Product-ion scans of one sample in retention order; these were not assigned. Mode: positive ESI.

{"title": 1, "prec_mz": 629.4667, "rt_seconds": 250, "peaks": [[629.4688, 100], [441.3499, 17], [571.4100, 12], [553.3984, 7], [612.4313, 5], [59.0625, 5], [372.1010, 2], [454.3615, 2], [364.3074, 2], [356.0670, 2], [567.1758, 2], [267.9989, 1], [119.0855, 1], [355.0790, 1], [440.3530, 1], [509.2455, 1], [594.1562, 1], [371.1069, 1], [313.2736, 1], [355.2177, 1], [149.0720, 1], [413.2544, 1], [384.2495, 1], [350.3266, 1], [223.0629, 1], [526.3778, 1], [371.0884, 1], [356.2066, 1], [356.0536, 1], [612.4603, 1], [612.4844, 1], [342.0326, 1], [331.3063, 1]]}

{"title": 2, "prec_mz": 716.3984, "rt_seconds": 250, "peaks": [[716.4041, 100], [699.3760, 84], [565.2979, 31], [119.0846, 14], [601.5236, 13], [431.2228, 13], [563.2789, 10], [285.1790, 7], [575.4594, 6], [601.4999, 5], [698.4908, 5], [681.4999, 5], [699.5070, 5], [413.2220, 4], [614.1780, 3], [539.2921, 3], [411.1960, 3], [405.2090, 3], [395.2050, 2], [563.3120, 2], [285.1631, 2], [184.0751, 2], [656.1149, 2], [219.0910, 2], [511.3933, 2], [497.2019, 2], [627.4532, 2], [616.1909, 2], [579.2765, 2], [571.3784, 1], [681.4686, 1], [437.3173, 1], [269.1091, 1], [326.3131, 1], [313.2742, 1], [411.2184, 1]]}

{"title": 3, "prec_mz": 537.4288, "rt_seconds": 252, "peaks": [[537.4234, 100], [59.0625, 18], [479.3796, 3], [436.3087, 1], [415.0211, 1], [371.2530, 1], [375.2901, 1], [281.0576, 1], [520.3659, 1], [303.1534, 1]]}

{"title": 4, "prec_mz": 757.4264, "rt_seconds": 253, "peaks": [[757.4329, 100], [184.0692, 11], [616.4884, 11], [697.2337, 8], [697.3820, 4], [413.2460, 4], [413.2690, 4], [365.1297, 3], [479.3510, 3], [59.0631, 2], [175.1139, 2], [637.1246, 2], [519.1271, 2], [201.0906, 1]]}

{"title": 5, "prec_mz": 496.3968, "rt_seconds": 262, "peaks": [[479.3756, 100], [461.3619, 92], [414.2693, 58], [419.3557, 50], [437.3633, 49], [184.0709, 41], [436.3092, 33], [179.1067, 31], [391.3195, 31], [377.2797, 21], [335.2579, 20], [417.3854, 13], [307.2332, 13], [373.3146, 12], [443.3494, 12], [205.1261, 11], [191.1064, 11], [363.2864, 11], [413.2722, 10], [363.3416, 10], [478.3247, 9], [293.2154, 9], [201.1660, 7], [478.3049, 7], [317.2463, 7], [478.3615, 6], [436.3798, 6], [139.0721, 6], [401.3375, 6], [383.3238, 6], [243.1749, 6], [167.0694, 6], [313.2705, 5], [479.4315, 5], [479.4719, 5], [258.1198, 5]]}

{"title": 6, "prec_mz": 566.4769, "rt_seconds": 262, "peaks": [[566.4771, 100], [88.1145, 29], [479.3709, 10], [506.1884, 9], [369.3481, 5], [175.1174, 4], [379.3481, 3], [549.4319, 2], [531.3901, 2], [548.3820, 1], [102.1237, 1], [313.2768, 1]]}

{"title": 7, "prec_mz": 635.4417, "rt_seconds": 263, "peaks": [[635.4405, 100], [573.1788, 6], [413.2579, 5], [59.0631, 3], [618.1761, 3], [165.0904, 3], [617.5123, 2], [558.1722, 2], [499.1351, 1], [133.0885, 1]]}

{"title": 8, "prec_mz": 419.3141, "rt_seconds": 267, "peaks": [[419.3166, 100], [149.0223, 64], [293.1759, 16], [275.1614, 15], [71.0870, 12], [127.1466, 11], [85.1001, 8], [167.0321, 7], [57.0726, 5], [402.3394, 2], [121.0277, 1], [251.2340, 1], [153.0497, 1], [402.2866, 1], [402.3517, 1], [360.3392, 1], [336.2329, 1], [336.2794, 1]]}

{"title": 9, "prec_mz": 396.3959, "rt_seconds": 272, "peaks": [[396.3932, 100], [59.0626, 85], [338.3431, 14], [321.3186, 2], [379.3434, 2], [379.3127, 1], [118.1234, 1]]}

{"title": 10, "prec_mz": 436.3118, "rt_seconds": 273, "peaks": [[419.1641, 100], [436.3090, 73], [419.3174, 48], [376.2888, 42], [149.0217, 20], [377.1243, 14], [278.1882, 7], [418.3397, 6], [363.1052, 6], [275.1657, 6], [127.1474, 6], [324.2259, 5], [394.2797, 4], [374.2636, 4], [293.1812, 4], [153.0575, 4], [154.0571, 4], [292.1957, 4], [291.2307, 4], [309.2126, 3], [376.3311, 3], [296.1901, 3], [282.1767, 3], [281.1791, 3], [85.1014, 3], [418.1624, 3], [279.1595, 3], [374.2809, 3], [353.2095, 3], [352.2592, 3], [137.0966, 3], [217.0620, 3], [273.2171, 2], [263.1607, 2], [364.2240, 2], [235.1802, 2]]}

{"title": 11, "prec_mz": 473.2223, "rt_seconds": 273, "peaks": [[417.1586, 100], [473.2221, 47], [147.0200, 13], [361.0960, 13], [305.0331, 6], [165.0300, 5], [229.0021, 5], [147.1166, 4], [210.9916, 4], [117.0094, 2], [159.0193, 2], [387.1508, 1], [215.0820, 1], [129.0086, 1], [225.0682, 1], [57.0720, 1]]}

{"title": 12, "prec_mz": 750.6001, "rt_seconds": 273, "peaks": [[413.2631, 100], [750.5936, 22], [184.0718, 2], [692.4537, 2], [301.1458, 1], [609.4720, 1]]}

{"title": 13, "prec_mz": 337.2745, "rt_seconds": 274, "peaks": [[59.0630, 100], [337.2731, 82], [279.0952, 4], [95.0900, 2], [57.0368, 2], [216.9529, 2], [151.1510, 2], [175.1423, 1], [236.0950, 1], [91.0537, 1], [153.0572, 1], [133.1007, 1], [109.1002, 1], [107.0876, 1], [161.1321, 1], [151.1069, 1], [319.2442, 1], [81.0726, 1]]}

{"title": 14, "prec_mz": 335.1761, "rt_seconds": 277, "peaks": [[335.1777, 100], [271.2072, 43], [279.1128, 31], [283.1432, 16], [223.0569, 15], [215.1395, 13], [243.1831, 7], [293.2035, 5], [149.0224, 5], [187.1401, 4], [318.3153, 4], [175.0244, 4], [57.0749, 4], [269.1892, 4], [59.0647, 3], [228.1527, 2], [213.0660, 2], [84.0785, 1], [255.2263, 1], [231.1803, 1], [227.0890, 1], [161.1309, 1]]}

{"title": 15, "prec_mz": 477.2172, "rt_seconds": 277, "peaks": [[417.1595, 100], [335.1779, 51], [361.0971, 34], [279.1136, 24], [271.2041, 16], [305.0316, 16], [223.0498, 14], [215.1428, 9], [477.2177, 9], [243.1754, 3], [213.1635, 3], [159.0798, 3], [59.0625, 2], [205.0417, 2], [193.0406, 2], [147.1160, 2], [297.1232, 2], [287.0211, 1], [147.0197, 1], [57.0721, 1], [343.0877, 1], [197.1326, 1], [281.1293, 1]]}

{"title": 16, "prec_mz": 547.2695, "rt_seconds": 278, "peaks": [[547.2646, 100], [530.3299, 14], [59.0628, 8], [529.3582, 6], [530.3881, 6], [225.1460, 5], [512.4183, 4], [405.3083, 3], [487.2725, 2], [530.4222, 2], [489.2757, 2], [245.1396, 2], [291.1919, 2], [486.9096, 1], [210.1884, 1], [74.0970, 1], [129.0531, 1], [102.1252, 1], [489.0812, 1], [488.2701, 1]]}

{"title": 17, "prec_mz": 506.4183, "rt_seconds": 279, "peaks": [[506.4197, 100], [489.3087, 38], [88.1113, 27], [489.2211, 18], [321.0309, 14], [433.1536, 13], [377.2008, 11], [489.1967, 10], [227.2009, 9], [377.1805, 9], [377.0878, 7], [377.1119, 7], [433.2436, 4], [377.0681, 3], [88.0794, 2], [488.2607, 2], [471.3289, 1], [471.2216, 1], [446.3765, 1], [386.2900, 1], [151.0960, 1]]}

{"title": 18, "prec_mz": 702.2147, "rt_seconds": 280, "peaks": [[702.2130, 100], [371.1003, 53], [355.0690, 47], [445.1195, 39], [429.0892, 34], [341.0155, 21], [644.2963, 18], [281.0510, 14], [667.1770, 12], [223.0630, 10], [643.2866, 9], [297.0812, 9], [266.9972, 8], [519.1442, 4], [207.0314, 3], [315.0917, 2], [685.2045, 2], [463.1286, 1], [147.0629, 1], [651.1368, 1], [643.3251, 1], [503.1176, 1], [149.0451, 1], [685.1738, 1], [73.0481, 1], [699.9654, 1], [415.0327, 1], [339.0397, 1], [369.2298, 1], [353.9465, 1], [221.0852, 1], [324.9796, 1], [453.3667, 1], [248.9910, 1], [295.1070, 1], [326.9714, 1]]}

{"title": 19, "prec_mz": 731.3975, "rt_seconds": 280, "peaks": [[731.3950, 100], [111.0912, 46], [643.3088, 5], [713.5042, 5], [184.0718, 4], [494.3874, 4], [636.4752, 3], [713.5380, 2], [590.4274, 2], [590.4565, 2], [653.5115, 2], [590.4800, 1], [590.5396, 1], [493.3857, 1], [714.5630, 1], [671.4423, 1]]}

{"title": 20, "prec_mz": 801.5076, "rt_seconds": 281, "peaks": [[783.5685, 100], [643.2921, 37], [184.0730, 18], [337.2735, 11], [361.2727, 8], [642.5269, 8], [385.2752, 7], [185.0771, 3], [660.5283, 3], [783.4726, 3], [339.2898, 2], [660.4941, 1], [181.1703, 1], [782.5540, 1], [644.2972, 1], [621.3172, 1]]}

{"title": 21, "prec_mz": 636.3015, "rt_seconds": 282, "peaks": [[621.3127, 100], [619.2985, 22], [565.2585, 16], [521.4366, 13], [453.1378, 12], [601.5378, 7], [509.1945, 7], [219.1755, 6], [559.1672, 3], [509.1738, 3]]}

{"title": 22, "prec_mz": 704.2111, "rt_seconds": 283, "peaks": [[704.2156, 100], [644.2958, 33], [373.0987, 27], [447.1204, 23], [357.0704, 22], [431.0876, 22], [355.0697, 19], [371.1035, 18], [669.1796, 14], [372.1040, 11], [356.0721, 11], [445.1197, 9], [429.0892, 9], [343.0172, 9], [341.0198, 8], [430.0877, 8], [281.0513, 7], [446.1205, 7], [223.0653, 6], [283.0515, 5], [266.9996, 5], [342.0192, 5], [643.2932, 4], [299.0828, 4], [297.0859, 3], [282.0539, 3], [269.0002, 3], [224.0634, 3], [521.1378, 3], [225.0614, 2], [207.0331, 2], [298.0824, 2], [84.0811, 2], [687.2143, 2], [653.1445, 2], [505.1111, 1]]}

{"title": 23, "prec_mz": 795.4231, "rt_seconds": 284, "peaks": [[175.1185, 100], [795.4219, 59], [337.2740, 18], [361.2728, 13], [339.2878, 4], [735.2607, 3], [777.4959, 2], [158.0914, 2], [359.2601, 2], [459.2370, 1], [623.4921, 1], [457.2220, 1]]}

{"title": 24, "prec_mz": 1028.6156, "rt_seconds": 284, "peaks": [[621.3109, 100], [638.3354, 42], [1028.6166, 19], [565.2513, 8], [509.1833, 6], [391.2861, 2], [408.3592, 2], [407.3498, 2], [335.1755, 1], [453.1243, 1]]}

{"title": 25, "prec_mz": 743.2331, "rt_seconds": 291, "peaks": [[602.5048, 100], [628.5464, 48], [59.0629, 42], [639.1604, 36], [621.3049, 36], [465.3680, 35], [725.5216, 33], [661.2611, 26], [123.0940, 22], [445.3630, 17], [708.4735, 16], [621.3453, 15], [341.3085, 15], [184.0639, 14], [123.0547, 11], [713.4920, 11], [628.4352, 10], [628.5647, 10], [494.3799, 9], [405.1958, 8], [741.1999, 6], [123.0806, 5]]}

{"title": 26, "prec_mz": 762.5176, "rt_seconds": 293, "peaks": [[573.4875, 100], [762.5184, 51], [745.5031, 15], [621.4846, 10], [184.0740, 8], [339.2876, 4], [309.2453, 2], [142.1339, 2], [313.2725, 2], [143.1540, 2], [413.2673, 2], [337.2689, 1], [185.0785, 1], [311.2603, 1], [429.0939, 1], [744.5602, 1], [685.4281, 1]]}

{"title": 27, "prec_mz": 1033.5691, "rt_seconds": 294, "peaks": [[1033.5712, 100], [643.2938, 61], [413.2666, 44]]}

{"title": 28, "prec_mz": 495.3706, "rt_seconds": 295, "peaks": [[419.3519, 100], [495.3692, 77], [413.2700, 19], [153.0542, 15], [125.0596, 5], [169.0477, 4], [375.3261, 2], [363.3261, 1], [477.2288, 1], [461.3604, 1], [293.2094, 1], [435.3486, 1], [418.3441, 1], [381.3303, 1], [279.2003, 1], [307.2411, 1], [381.3472, 1], [59.0634, 1]]}

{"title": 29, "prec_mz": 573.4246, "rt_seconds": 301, "peaks": [[443.3690, 100], [299.2007, 36], [555.4320, 34], [366.3360, 23], [556.4046, 15], [426.3280, 12], [555.4070, 11], [149.0761, 9], [317.2076, 8], [270.2404, 7], [490.3448, 6], [384.3354, 6], [362.2818, 5], [109.0997, 5], [556.4729, 4], [555.4645, 4], [383.3330, 4], [279.1652, 3], [384.3202, 3], [145.1074, 1], [135.0790, 1]]}

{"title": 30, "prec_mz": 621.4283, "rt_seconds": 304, "peaks": [[621.4275, 100], [509.1872, 29], [565.2476, 19], [453.1244, 10], [223.0520, 6], [335.1798, 5], [279.1115, 4], [271.2054, 4], [433.1523, 2], [397.0561, 2], [526.2216, 2], [561.3519, 2], [491.3503, 1], [215.1393, 1], [305.1678, 1], [619.4580, 1], [603.4279, 1], [213.1643, 1], [243.1743, 1], [241.1946, 1], [547.2345, 1], [297.1256, 1], [501.3319, 1], [619.3317, 1], [159.0775, 1], [245.0055, 1], [538.2375, 1], [205.0445, 1], [603.3022, 1], [231.0723, 1], [321.0394, 1], [561.3267, 1], [604.4312, 1], [603.4614, 1], [591.3043, 1], [241.0610, 1]]}

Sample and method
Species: Mus musculus
Method: QTOF positive mode
Material: liver
Medium: high fat diet for 10 weeks
Genotype: wild type
Study: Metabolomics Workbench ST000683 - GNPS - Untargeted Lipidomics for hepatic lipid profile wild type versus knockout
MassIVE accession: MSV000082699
